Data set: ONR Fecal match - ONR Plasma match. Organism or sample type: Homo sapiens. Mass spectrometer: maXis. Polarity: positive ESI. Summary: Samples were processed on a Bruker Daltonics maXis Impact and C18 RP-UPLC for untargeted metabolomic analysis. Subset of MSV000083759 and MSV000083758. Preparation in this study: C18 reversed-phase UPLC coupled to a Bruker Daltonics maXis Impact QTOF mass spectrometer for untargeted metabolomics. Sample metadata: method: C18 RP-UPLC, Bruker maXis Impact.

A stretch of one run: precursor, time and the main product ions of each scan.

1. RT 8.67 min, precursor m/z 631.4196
strong (>30%): 333.1701 629.4022 631.4169
medium (5-30%): 121.1037 209.1212 315.1596 317.1737 319.2279 334.1714 335.1825 615.4235 628.3994
weak (<5%): 121.0649 215.1811 339.2464 403.2406 425.3471 475.3030 505.3204 612.4236 628.4872

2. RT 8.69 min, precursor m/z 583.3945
strong (>30%): 583.3958
medium (5-30%): 317.1732 558.0215 580.3865 581.3865
weak (<5%): 109.1021 142.9390 147.0811 147.1147 153.0914 169.0873 173.1364 177.1251 179.1055 181.0853 313.2773 519.3342 580.4292

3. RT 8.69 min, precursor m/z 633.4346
strong (>30%): 631.4195 633.4324
medium (5-30%): 333.1705 334.1787 630.4132
weak (<5%): 109.1029 127.1141 140.0806 151.0773 191.1027 207.1052 209.1198 311.2956 315.1606 317.1736 335.1879 335.2168 339.2523 361.2022 417.2177 433.2682 475.3157 491.3349 515.3702 517.3145 519.3273 575.3949

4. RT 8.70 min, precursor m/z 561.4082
strong (>30%): 261.1483 559.3646
medium (5-30%): 109.1005 125.0573 135.1167 163.1147 175.1116 209.1160 233.1550 249.1167 262.1488 265.1407 275.1587 281.2753 282.2797 299.3052 310.3125 320.2282 327.3432 333.2077 443.2783 445.2861 461.2896 505.3579 523.3373 558.3508 558.3929 558.6855

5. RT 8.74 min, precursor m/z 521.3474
strong (>30%): 519.3644 521.3478
medium (5-30%): 107.0850 153.0913 163.0722 209.0775 211.0936 249.1514 263.1636 379.2134 518.3545 519.2593
weak (<5%): 89.0612 95.0857 183.1430 393.2220

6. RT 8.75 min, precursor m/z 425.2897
strong (>30%): 425.2879
medium (5-30%): 109.0665 123.0787 173.1355 175.1121 249.1659 423.1911

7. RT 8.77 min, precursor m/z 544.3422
strong (>30%): 544.3383
medium (5-30%): 119.0844 121.0987 142.9369 151.0765 179.1413 209.0785 249.1453 349.2346 409.2728 542.4258

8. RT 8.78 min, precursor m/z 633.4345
strong (>30%): 630.4100 631.4238 633.4353
medium (5-30%): 137.0979 191.1071 333.1673
weak (<5%): 111.0823 165.0944 249.1465 289.1814 305.1799 315.1625 335.1860 405.2579 419.3159 429.2492 437.2639 517.3102

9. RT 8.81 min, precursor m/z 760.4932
strong (>30%): 760.4891
medium (5-30%): 184.0742 757.4881 758.4690
weak (<5%): 93.0708 123.0401 151.1145 165.0913 227.1262 256.2245 259.1729 289.1751 328.2950 333.2056 431.2642 461.2493 464.2857 465.2829 697.5834 756.4275 758.9105

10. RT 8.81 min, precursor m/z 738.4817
strong (>30%): 738.4761
medium (5-30%): 735.4796
weak (<5%): 89.0606 123.0832 125.0956 133.0853 151.1125 166.0918 177.1147 193.0846 209.1159 227.1290 232.1114 283.2724 306.2839 433.2347 481.2783 523.3477 547.3660 556.4614 557.4527 579.3737 601.3215 679.4774 736.3970 736.4893

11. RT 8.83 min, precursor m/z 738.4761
strong (>30%): 738.4761
medium (5-30%): 735.4650 736.4653
weak (<5%): 152.0795 153.0912 166.0868 195.1005 232.1337 267.1248 306.2802 556.4602 622.4194 677.4571 681.4235 735.3539

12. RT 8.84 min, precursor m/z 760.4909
strong (>30%): 757.4744 760.4904
medium (5-30%): 151.1136 173.0919 179.1171 184.0751 221.1207 265.1390 279.1645 417.2240 457.2439 464.2823 533.3438 694.4492 694.9398 756.4693 758.4824
weak (<5%): 178.1292 461.3108

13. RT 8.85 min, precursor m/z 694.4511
strong (>30%): 694.4500
medium (5-30%): 691.4514
weak (<5%): 123.0494 125.0962 133.0851 136.0763 139.0817 149.0958 155.1019 165.0911 166.0915 175.1143 184.0821 207.1033 227.1314 333.2132 421.2372 507.3264 520.5157 521.5127 552.5400 561.3763 565.3589 678.5868 679.5846 690.4689 692.4409 692.5025

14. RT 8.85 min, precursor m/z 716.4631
strong (>30%): 716.4623
medium (5-30%): 713.4616
weak (<5%): 89.0590 97.1023 109.0995 133.0840 149.0921 177.1121 183.1061 184.0765 193.1210 227.1292 281.2520 283.1569 301.2211 313.2733 401.2337 403.2541 415.2033 417.2240 418.2259 419.2337 431.2729 567.3787 696.5998 713.3867 714.3997 714.4565

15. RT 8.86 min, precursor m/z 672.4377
strong (>30%): 672.4362
weak (<5%): 111.1161 125.0946 133.0864 151.0777 155.1110 161.0990 177.0910 177.1139 213.1208 227.1329 283.2655 349.1968 377.2499 401.2297 451.3370 513.3560 601.3079 602.3174 615.4401 669.4373 670.4259 670.4929

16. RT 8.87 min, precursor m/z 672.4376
strong (>30%): 672.4371
weak (<5%): 89.0582 133.0872 144.0763 177.1155 183.1136 333.1897 425.3412 669.4349 670.4188 670.4791

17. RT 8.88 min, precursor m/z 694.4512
strong (>30%): 694.4498
medium (5-30%): 691.4348 691.4929 692.5002
weak (<5%): 89.0600 99.0803 133.0869 137.0599 167.1068 175.1453 179.1057 184.0690 211.0902 227.1254 291.1948 301.2145 307.1551 377.2227 393.2251 409.3471 520.5155 521.5235 552.5371 633.4282 650.4233 678.5805 679.5914 692.4464

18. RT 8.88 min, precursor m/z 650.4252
strong (>30%): 650.4234
medium (5-30%): 647.4179 647.4580
weak (<5%): 95.0858 133.0880 177.1163 363.2193 648.4209 648.4678

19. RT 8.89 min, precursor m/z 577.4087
strong (>30%): 575.3920 577.4090
medium (5-30%): 161.1319 262.9951 263.1610 574.3920 574.5724 575.2958
weak (<5%): 147.1180 163.0713 166.0933 233.1216 249.1091 267.2888 277.1399 295.1530 305.1699 319.0610 335.2178 349.2099 365.1922 517.3266 575.5715

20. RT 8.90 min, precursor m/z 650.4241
strong (>30%): 650.4238
medium (5-30%): 647.4684
weak (<5%): 89.0602 95.0844 133.0842 165.0908 177.1133 277.1774 333.1690 647.4165 648.4200 648.4738

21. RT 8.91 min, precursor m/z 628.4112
strong (>30%): 628.4106
weak (<5%): 85.1008 89.0602 115.0884 133.0871 144.0782 237.1149 331.1521 333.1709 625.0471 625.3931 626.3918

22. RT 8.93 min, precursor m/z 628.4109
strong (>30%): 628.4100
weak (<5%): 89.0612 102.0671 144.0769 177.1103 195.1016 333.1701 359.2166 625.4023 626.3814 626.5980

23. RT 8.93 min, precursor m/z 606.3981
strong (>30%): 606.3964
medium (5-30%): 603.4427
weak (<5%): 89.0602 133.0879 305.1723 333.1978 603.3956 604.3851 604.4482

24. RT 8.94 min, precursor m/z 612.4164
strong (>30%): 612.4156
medium (5-30%): 283.2640 317.1740 359.2218 609.3966 609.4273 610.3999
weak (<5%): 95.0857 119.0856 123.0816 125.0972 151.0816 171.1032 179.0665 195.1046 231.1345 255.2312 263.1243 293.1749 311.2973 313.2060 318.1797 319.1926 321.2431 427.3634 451.3565 584.3782 610.5704

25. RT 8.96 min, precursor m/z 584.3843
strong (>30%): 584.3839
weak (<5%): 133.0871 213.1249 283.2605 317.1733 558.0177 581.3817 581.4081 582.3629 582.4090

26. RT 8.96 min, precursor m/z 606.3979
strong (>30%): 606.3971
medium (5-30%): 603.4431
weak (<5%): 121.1019 166.0892 177.1144 305.1754 307.1608 307.1903 317.1676 377.2246 536.3491 604.4427

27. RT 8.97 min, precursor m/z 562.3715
strong (>30%): 562.3709
medium (5-30%): 282.2809 559.4153
weak (<5%): 89.0594 102.0697 133.0871 137.0990 144.0776 177.1133 179.0650 233.1144 235.1329 261.1471 262.1526 281.2973 283.1196 291.1981 299.3087 310.3130 311.3166 321.2399 327.3420 359.2201 445.2906 519.3145 543.3642 560.3425 560.4181

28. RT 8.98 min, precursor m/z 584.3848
strong (>30%): 584.3842
weak (<5%): 89.0606 95.0853 133.0864 191.1063 193.0858 247.0942 261.1486 311.2997 315.1581 317.1738 333.1932 558.0192 581.3866 582.3962

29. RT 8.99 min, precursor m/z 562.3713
strong (>30%): 562.3702
medium (5-30%): 559.4190
weak (<5%): 133.0849 159.1188 233.1161 261.1461 281.2947 282.2813 299.3059 310.3125 311.3111 327.3369 560.3655 560.4250

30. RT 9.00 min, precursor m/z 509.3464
strong (>30%): 509.3473
medium (5-30%): 506.3567 507.3614
weak (<5%): 95.0477 119.0863 121.1020 135.1194 145.1010 159.1205 161.1318 187.1530 191.1791 197.0773 245.2228 253.1064 397.2135

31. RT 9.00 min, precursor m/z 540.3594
strong (>30%): 540.3570
medium (5-30%): 537.3472
weak (<5%): 133.0861 153.0914 165.0869 193.1228 200.9533 211.0965 333.1870 355.0754 356.0726 357.0670 371.2362 393.2269 394.2279 538.3463

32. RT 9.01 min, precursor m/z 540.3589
strong (>30%): 540.3573
weak (<5%): 89.0607 95.0862 107.0870 133.0870 143.1052 151.1142 177.1141 181.0865 200.9508 201.1660 211.0960 223.0619 226.0460 281.0557 282.2787 285.0110 295.1430 300.0620 355.0715 357.0745 371.1020 393.2239 394.2284 537.3381 538.3486

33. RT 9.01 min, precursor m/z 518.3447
strong (>30%): 518.3437
medium (5-30%): 515.3949 516.3938
weak (<5%): 89.0604 133.0899 151.1110 300.0626 327.2522 405.2591

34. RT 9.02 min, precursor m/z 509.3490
strong (>30%): 507.3306 509.3466
medium (5-30%): 123.1192 135.1131 139.0742 147.1179 159.1136 161.1327 163.1482 187.1475 201.1655 215.1816 251.1268 389.3208 449.3404 450.3427 506.3517 507.3623
weak (<5%): 97.1022 153.1293 165.1305 175.1101 176.1524 202.1697 213.1631 333.1971 365.2348 451.3650

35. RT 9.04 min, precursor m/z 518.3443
strong (>30%): 518.3434
medium (5-30%): 515.3859
weak (<5%): 89.0626 123.0409 123.1195 133.0868 147.1165 177.1139 195.1035 197.0818 209.0790 249.1540 283.0475 399.2813 481.2726 503.3389 516.3577

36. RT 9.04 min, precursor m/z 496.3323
strong (>30%): 496.3312
medium (5-30%): 493.3485
weak (<5%): 79.0569 84.0843 89.0597 121.1037 123.0415 133.0885 135.0777 193.0839 195.1016 207.0994 259.1398 313.2758 494.3542 494.5703

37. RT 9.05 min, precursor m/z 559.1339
strong (>30%): 261.1447 559.1334
medium (5-30%): 133.0906 149.0957 207.1020 233.1156 235.1271 293.1822 313.2746 347.2579 411.3636 497.3636 505.3472 556.3734 557.3469 557.3818

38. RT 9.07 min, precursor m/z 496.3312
strong (>30%): 496.3303
medium (5-30%): 493.3514 494.5721
weak (<5%): 73.0301 97.0655 107.0859 111.0423 123.0801 195.1018 223.1360 267.1184 295.1512 313.2759 483.3705 493.2470 494.3562

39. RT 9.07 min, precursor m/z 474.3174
strong (>30%): 474.3167
medium (5-30%): 471.3618 472.3619
weak (<5%): 80.9468 81.0707 109.0681 141.0153 349.2685

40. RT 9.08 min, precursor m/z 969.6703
strong (>30%): 969.6718
medium (5-30%): 967.5692
weak (<5%): 123.0462 965.6486 966.5341 966.5970 966.6592 967.6191

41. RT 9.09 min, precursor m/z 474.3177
strong (>30%): 474.3174
medium (5-30%): 123.0412 133.0990 471.3290 471.3715 472.3747
weak (<5%): 221.1356 349.2733 363.1745 472.3371

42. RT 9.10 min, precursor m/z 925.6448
strong (>30%): 925.6462
medium (5-30%): 923.6105
weak (<5%): 133.0849 301.1837 521.3513 523.3590 531.3679 545.3595 921.5918 922.0200 922.5298 922.6016 923.5324

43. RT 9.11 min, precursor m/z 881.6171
strong (>30%): 881.6177
weak (<5%): 149.0976 155.1061 183.0990 193.1182 199.1374 421.2454 421.2862 877.5356 877.5903 878.5071 878.5681 879.5569

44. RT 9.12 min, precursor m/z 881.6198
strong (>30%): 881.6202
medium (5-30%): 879.6047
weak (<5%): 207.1367 237.1117 263.1619 521.3855 545.3427 607.2523 650.1502 759.4811 877.5392 878.5585 879.5218

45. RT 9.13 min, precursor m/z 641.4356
strong (>30%): 641.4369
medium (5-30%): 283.2635 311.2959 639.4026 639.4268
weak (<5%): 133.1006 137.0946 153.0934 171.1030 179.0700 211.0946 227.1271 317.1733 341.2080 345.1953 397.2206 427.3277 455.3362 523.3694 527.3282 529.3400 545.3422 546.3483 638.4311 638.6108

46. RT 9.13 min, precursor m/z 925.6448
strong (>30%): 925.6472
medium (5-30%): 227.1301 523.3661 545.3422 921.6247 922.0266 922.5483 922.6265 923.5883
weak (<5%): 207.1051 524.3769 923.4999

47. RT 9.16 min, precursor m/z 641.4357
strong (>30%): 641.4337
medium (5-30%): 283.2612 311.2971 638.4380 639.4036 639.4404
weak (<5%): 109.0651 125.0969 133.1019 159.0782 255.2290 312.2985 317.1785 335.2125 345.2057 347.2152 397.2198 425.3442 432.3749 499.3356 506.3516 523.3695 529.3555 545.3481 546.3510 638.6089 639.3422 639.6166

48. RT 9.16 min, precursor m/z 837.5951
strong (>30%): 837.5938
medium (5-30%): 834.5138 835.5357
weak (<5%): 149.0978 151.1108 283.0208 348.2873 362.3027 414.2946 521.3572 523.3641 546.3465 574.5222 575.5206 592.5309 723.4195 833.5393 834.7189 835.4460

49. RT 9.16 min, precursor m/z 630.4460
strong (>30%): 135.1168 203.1784 233.1137 307.1940 317.1750 331.2083 333.1655 389.2564 425.3750 443.3858 563.3856 627.4150 627.4744 627.6017 628.4119 630.4424
medium (5-30%): 97.0688 107.0886 233.1790 289.0995 291.1545 305.1711 317.1270 331.1601 333.1989 371.2426 571.3672 573.3693

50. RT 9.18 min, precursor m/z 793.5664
strong (>30%): 793.5659
medium (5-30%): 790.5179 791.5226
weak (<5%): 91.0545 227.1308 360.1780 453.2900 490.2788 491.2920 789.5275

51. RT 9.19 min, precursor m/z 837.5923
strong (>30%): 837.5921
medium (5-30%): 142.0245 283.0169 305.1394 574.5184 575.5293 833.5283 834.5456 835.4545 835.5469
weak (<5%): 183.1002 362.3017 771.5028 833.6115
